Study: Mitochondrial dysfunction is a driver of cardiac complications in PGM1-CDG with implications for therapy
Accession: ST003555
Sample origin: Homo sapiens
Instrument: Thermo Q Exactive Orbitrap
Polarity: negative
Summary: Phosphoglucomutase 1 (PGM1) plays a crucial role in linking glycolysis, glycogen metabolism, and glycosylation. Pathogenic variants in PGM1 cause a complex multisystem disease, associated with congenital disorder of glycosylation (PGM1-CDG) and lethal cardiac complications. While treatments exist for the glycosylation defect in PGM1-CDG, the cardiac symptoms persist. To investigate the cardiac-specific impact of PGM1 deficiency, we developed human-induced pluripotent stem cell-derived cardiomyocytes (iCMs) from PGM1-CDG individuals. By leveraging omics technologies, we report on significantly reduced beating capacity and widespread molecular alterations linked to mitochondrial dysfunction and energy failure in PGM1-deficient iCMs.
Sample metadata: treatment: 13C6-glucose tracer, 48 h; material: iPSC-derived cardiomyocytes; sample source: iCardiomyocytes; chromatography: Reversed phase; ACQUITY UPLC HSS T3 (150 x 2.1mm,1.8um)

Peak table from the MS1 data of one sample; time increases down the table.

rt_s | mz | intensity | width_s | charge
492 | 119.035 | 6.0e6 | 7 | -
493 | 130.944 | 3.8e6 | 91 | -
493 | 298.142 | 2.5e6 | 45 | -
493 | 132.924 | 1.3e6 | 92 | -
493 | 300.139 | 7.6e5 | 46 | -
493 | 330.132 | 6.2e5 | 57 | -
494 | 187.885 | 3.6e6 | 3 | -
495 | 293.932 | 2.4e6 | 17 | -
495 | 292.934 | 7.0e5 | 16 | -
496 | 100.934 | 1.9e6 | 89 | -
496 | 134.895 | 7.4e6 | 5 | -
496 | 118.970 | 1.1e6 | 26 | -
496 | 295.929 | 7.4e5 | 18 | -
496 | 160.999 | 5.6e5 | 16 | -
497 | 165.837 | 5.4e6 | 5 | -
498 | 134.895 | 1.3e7 | 3 | -
498 | 211.929 | 7.2e6 | 29 | -
498 | 187.885 | 5.3e6 | 5 | -
498 | 189.882 | 3.6e6 | 31 | -
498 | 184.906 | 8.8e5 | 21 | -
498 | 132.954 | 7.6e5 | 29 | -
499 | 213.926 | 2.4e6 | 29 | -
499 | 196.092 | 4.9e5 | 45 | -
499 | 192.959 | 4.7e5 | 26 | -
500 | 165.837 | 7.4e6 | 3 | -
500 | 194.095 | 1.4e6 | 47 | -
501 | 127.874 | 3.0e6 | 7 | -
501 | 130.957 | 2.1e6 | 30 | -
502 | 232.088 | 1.4e6 | 36 | -
502 | 164.838 | 1.2e6 | 14 | -
502 | 234.085 | 9.2e5 | 36 | 1
502 | 160.861 | 4.7e5 | 26 | -
502 | 215.033 | 4.7e5 | 45 | -
503 | 92.928 | 2.6e6 | 34 | -
503 | 94.925 | 1.9e6 | 35 | -
503 | 212.928 | 1.1e6 | 12 | -
503 | 130.869 | 8.3e5 | 26 | -
504 | 274.152 | 1.2e6 | 34 | 1
506 | 163.841 | 9.4e6 | 20 | -
506 | 165.837 | 9.2e6 | 9 | -
506 | 115.921 | 9.0e6 | 10 | -
506 | 162.843 | 6.0e6 | 31 | -
506 | 210.931 | 5.9e6 | 41 | -
506 | 187.885 | 5.7e6 | 13 | 1
506 | 119.035 | 5.3e6 | 6 | -
506 | 127.874 | 3.9e6 | 8 | -
506 | 129.871 | 2.5e6 | 32 | -
506 | 186.887 | 2.3e6 | 21 | -
506 | 166.835 | 2.1e6 | 32 | -
506 | 212.927 | 1.8e6 | 38 | -
506 | 129.869 | 1.5e6 | 31 | -
506 | 128.872 | 1.5e6 | 27 | -
506 | 214.924 | 1.0e6 | 38 | -
506 | 131.866 | 1.0e6 | 31 | 1
506 | 168.832 | 8.5e5 | 30 | 1
506 | 191.879 | 5.7e5 | 31 | -
506 | 188.882 | 5.4e5 | 36 | -
506 | 96.970 | 1.0e7 | 2 | -
507 | 136.892 | 8.1e6 | 9 | -
507 | 272.155 | 1.9e6 | 34 | 1
507 | 166.837 | 1.3e6 | 32 | -
507 | 188.884 | 1.2e6 | 35 | -
507 | 190.879 | 5.4e5 | 34 | -
510 | 70.946 | 6.7e6 | 11 | -
511 | 72.943 | 6.9e6 | 12 | -
511 | 96.970 | 1.3e7 | 4 | -
511 | 197.808 | 5.0e6 | 12 | -
511 | 164.840 | 4.5e6 | 15 | -
512 | 165.837 | 8.6e6 | 5 | -
512 | 115.921 | 8.0e6 | 5 | -
512 | 127.874 | 3.8e6 | 5 | -
512 | 139.043 | 2.3e6 | 26 | -
513 | 116.929 | 1.5e7 | 8 | -
514 | 164.840 | 4.5e6 | 10 | -
514 | 136.892 | 1.3e7 | 5 | -
514 | 72.943 | 9.7e6 | 8 | -
514 | 70.946 | 8.2e6 | 5 | -
515 | 135.895 | 4.9e6 | 12 | -
516 | 197.808 | 6.2e6 | 4 | -
516 | 216.093 | 1.8e6 | 34 | 1
517 | 195.811 | 4.7e6 | 15 | -
517 | 70.946 | 1.0e7 | 4 | -
517 | 167.835 | 2.9e6 | 34 | -
518 | 163.841 | 8.7e6 | 15 | -
518 | 165.837 | 8.5e6 | 15 | -
518 | 115.921 | 7.6e6 | 7 | -
518 | 186.887 | 1.8e6 | 14 | -
519 | 187.885 | 3.6e6 | 11 | -
520 | 195.811 | 6.0e6 | 4 | -
520 | 146.028 | 2.2e6 | 12 | 1
521 | 182.005 | 6.9e5 | 12 | -
521 | 180.860 | 5.6e5 | 33 | -
524 | 164.839 | 4.1e6 | 2 | -
524 | 251.063 | 1.4e6 | 5 | -
524 | 245.043 | 1.4e6 | 5 | 1
524 | 248.053 | 7.0e5 | 5 | -
525 | 132.946 | 9.4e6 | 10 | -
526 | 195.811 | 9.0e6 | 5 | -
526 | 214.114 | 6.1e5 | 35 | -
527 | 72.943 | 1.2e7 | 17 | -
